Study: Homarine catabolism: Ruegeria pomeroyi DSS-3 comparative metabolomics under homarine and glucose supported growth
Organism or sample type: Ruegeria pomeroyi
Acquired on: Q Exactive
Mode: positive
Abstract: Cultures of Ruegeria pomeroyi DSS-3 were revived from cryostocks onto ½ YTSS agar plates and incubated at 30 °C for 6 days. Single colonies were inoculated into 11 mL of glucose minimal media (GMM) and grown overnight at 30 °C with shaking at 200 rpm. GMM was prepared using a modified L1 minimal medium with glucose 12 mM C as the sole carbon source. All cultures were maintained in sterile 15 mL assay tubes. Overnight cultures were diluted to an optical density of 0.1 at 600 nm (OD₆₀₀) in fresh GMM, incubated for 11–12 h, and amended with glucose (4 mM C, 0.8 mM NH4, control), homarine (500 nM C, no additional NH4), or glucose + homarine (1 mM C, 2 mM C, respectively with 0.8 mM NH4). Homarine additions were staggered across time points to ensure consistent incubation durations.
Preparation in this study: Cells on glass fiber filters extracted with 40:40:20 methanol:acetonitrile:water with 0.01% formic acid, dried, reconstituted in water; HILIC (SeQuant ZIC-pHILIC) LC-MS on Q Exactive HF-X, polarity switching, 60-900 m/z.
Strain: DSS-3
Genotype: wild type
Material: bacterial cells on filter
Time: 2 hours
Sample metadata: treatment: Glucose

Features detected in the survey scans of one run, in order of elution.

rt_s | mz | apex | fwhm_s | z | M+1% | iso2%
695 | 147.092 | 9.3e4 | 17 | - | - | -
696 | 123.100 | 1.8e5 | 294 | - | - | -
696 | 317.083 | 1.5e5 | 26 | - | - | -
696 | 123.930 | 7.4e4 | 15 | - | - | -
697 | 85.042 | 2.0e5 | 16 | - | - | -
697 | 148.155 | 2.0e5 | 6 | - | - | -
697 | 147.966 | 1.4e5 | 4 | - | - | -
698 | 75.056 | 1.4e5 | 119 | - | - | -
698 | 248.020 | 1.1e5 | 12 | - | - | -
699 | 82.066 | 1.8e5 | 14 | - | - | -
699 | 325.997 | 1.7e5 | 13 | - | - | -
699 | 296.117 | 1.2e5 | 17 | - | - | -
699 | 252.083 | 9.0e4 | 8 | - | - | -
700 | 216.063 | 9.7e4 | 6 | - | - | -
700 | 339.065 | 7.5e4 | 10 | - | - | -
701 | 241.079 | 1.5e5 | 9 | - | - | -
701 | 141.000 | 8.5e4 | 120 | - | - | -
701 | 313.144 | 6.6e4 | 5 | - | - | -
702 | 277.199 | 1.1e5 | 24 | - | - | -
702 | 147.092 | 7.1e4 | 87 | - | - | -
702 | 225.207 | 6.1e4 | 51 | - | - | -
703 | 178.123 | 1.4e5 | 81 | - | - | -
703 | 249.108 | 1.2e5 | 13 | - | - | -
703 | 186.016 | 8.9e4 | 6 | - | - | -
703 | 141.074 | 5.1e4 | 5 | - | - | -
704 | 317.095 | 1.8e5 | 9 | - | - | -
704 | 138.091 | 8.6e4 | 61 | - | - | -
704 | 250.051 | 6.1e4 | 97 | - | - | -
704 | 145.985 | 5.0e4 | 5 | - | - | -
704 | 455.123 | 4.6e4 | 14 | - | - | -
704 | 361.059 | 2.0e5 | 10 | - | - | -
704 | 248.113 | 1.5e5 | 8 | - | - | -
704 | 97.992 | 1.1e5 | 13 | - | - | -
704 | 164.143 | 7.5e4 | 255 | - | - | -
705 | 207.998 | 8.7e4 | 10 | - | - | -
705 | 136.062 | 6.3e4 | 153 | - | - | -
705 | 139.123 | 4.5e4 | 65 | - | - | -
705 | 111.092 | 2.9e4 | 21 | - | - | -
707 | 546.181 | 1.4e5 | 12 | - | - | -
707 | 131.082 | 5.6e4 | 8 | - | - | -
707 | 501.214 | 4.1e4 | 10 | - | - | -
707 | 60.067 | 3.4e4 | 41 | - | - | -
707 | 215.088 | 2.8e4 | 10 | - | - | -
707 | 100.087 | 1.9e4 | 9 | - | - | -
707 | 384.115 | 1.3e5 | 13 | - | - | -
707 | 132.077 | 3.6e4 | 14 | - | - | -
707 | 168.032 | 2.7e4 | 6 | - | - | -
707 | 191.111 | 2.1e4 | 61 | - | - | -
708 | 60.058 | 2.0e5 | 6 | - | - | -
708 | 72.045 | 5.7e4 | 9 | - | - | -
708 | 540.164 | 3.9e4 | 11 | - | - | -
708 | 389.973 | 2.1e4 | 10 | - | - | -
709 | 169.080 | 4.3e4 | 11 | - | - | -
709 | 214.006 | 4.2e4 | 12 | - | - | -
709 | 247.092 | 4.2e4 | 8 | - | - | -
709 | 444.211 | 3.2e4 | 7 | - | - | -
709 | 343.295 | 3.0e4 | 17 | - | - | -
709 | 103.087 | 3.0e4 | 16 | - | - | -
709 | 158.154 | 2.9e4 | 28 | - | - | -
709 | 515.045 | 2.6e4 | 5 | - | - | -
709 | 89.035 | 2.5e4 | 20 | - | - | -
709 | 269.074 | 2.4e4 | 7 | - | - | -
709 | 73.048 | 1.7e4 | 9 | - | - | -
709 | 288.290 | 1.6e4 | 8 | - | - | -
710 | 363.036 | 5.5e4 | 12 | - | - | -
710 | 285.119 | 4.8e4 | 14 | - | - | -
710 | 281.080 | 4.7e4 | 10 | - | - | -
710 | 344.014 | 4.6e4 | 7 | - | - | -
710 | 395.118 | 4.5e4 | 14 | - | - | -
710 | 112.062 | 3.6e4 | 13 | - | - | -
710 | 128.071 | 3.0e4 | 18 | - | - | -
710 | 587.229 | 2.0e4 | 6 | - | - | -
710 | 193.159 | 1.8e4 | 15 | - | - | -
710 | 96.081 | 1.8e4 | 23 | - | - | -
710 | 224.100 | 1.7e4 | 12 | - | - | -
711 | 371.187 | 2.2e5 | 12 | - | - | -
711 | 102.046 | 7.6e4 | 10 | - | - | -
711 | 89.042 | 5.6e4 | 12 | - | - | -
711 | 374.195 | 5.0e4 | 11 | - | - | -
711 | 204.117 | 3.5e4 | 9 | - | - | -
711 | 112.087 | 3.1e4 | 140 | - | - | -
711 | 302.020 | 2.7e4 | 9 | - | - | -
711 | 120.056 | 2.5e4 | 12 | - | - | -
711 | 392.287 | 2.4e4 | 8 | - | - | -
711 | 66.035 | 2.0e4 | 41 | - | - | -
711 | 182.048 | 1.7e4 | 26 | - | - | -
712 | 588.234 | 1.1e5 | 12 | - | - | -
712 | 731.302 | 9.5e4 | 10 | - | - | -
712 | 133.059 | 8.1e4 | 12 | - | - | -
712 | 367.991 | 6.2e4 | 10 | - | - | -
712 | 98.061 | 6.1e4 | 11 | - | - | -
712 | 355.164 | 4.6e4 | 11 | - | - | -
712 | 85.077 | 3.2e4 | 10 | - | - | -
712 | 301.132 | 3.1e4 | 10 | - | - | -
712 | 67.042 | 2.5e4 | 33 | - | - | -
712 | 730.299 | 2.4e4 | 10 | - | - | -
712 | 206.102 | 1.7e4 | 7 | - | - | -
712 | 329.280 | 1.6e4 | 28 | - | - | -
713 | 337.153 | 1.3e5 | 12 | - | - | -
713 | 392.116 | 8.0e4 | 15 | - | - | -
